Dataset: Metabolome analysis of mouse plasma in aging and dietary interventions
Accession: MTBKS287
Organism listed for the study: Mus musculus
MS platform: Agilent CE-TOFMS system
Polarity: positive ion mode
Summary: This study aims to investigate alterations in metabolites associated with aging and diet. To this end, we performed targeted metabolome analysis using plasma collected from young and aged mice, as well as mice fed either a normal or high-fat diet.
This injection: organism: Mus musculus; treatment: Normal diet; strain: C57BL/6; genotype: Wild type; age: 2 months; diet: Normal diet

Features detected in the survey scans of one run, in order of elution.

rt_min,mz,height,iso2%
22.69,66.352,6.4e3,-
22.71,66.230,8.2e3,-
22.74,116.986,4.5e3,-
22.75,66.469,5.6e3,-
22.75,66.992,3.4e3,-
22.76,129.034,2.7e3,-
22.78,66.417,6.3e3,-
22.78,87.080,2.8e3,-
22.79,65.953,9.5e3,-
22.81,425.213,6.4e3,-
22.82,425.220,7.2e3,-
22.82,153.031,7.0e3,-
22.82,84.962,3.4e3,-
22.83,162.991,5.6e3,-
22.83,68.020,4.3e3,-
22.84,135.002,6.4e3,-
22.85,66.230,8.5e3,-
22.85,66.879,3.5e3,-
22.88,83.149,2.8e3,-
22.89,107.069,4.0e3,-
22.89,182.033,3.0e3,-
22.91,66.719,4.2e3,-
22.94,66.662,4.4e3,-
22.95,425.213,6.9e3,-
22.97,65.944,9.7e3,-
22.98,151.095,4.1e3,-
22.98,182.038,2.8e3,-
23.01,97.203,2.6e3,-
23.03,66.860,3.8e3,-
23.03,183.211,2.8e3,-
23.05,162.995,3.4e3,-
23.08,83.149,2.7e3,-
23.09,151.089,3.9e3,-
23.09,66.879,3.5e3,-
23.13,64.017,3.8e3,-
23.14,162.991,4.3e3,-
23.17,65.846,1.1e4,-
23.17,153.035,6.3e3,-
23.17,311.254,5.2e3,-
23.21,297.245,2.8e3,-
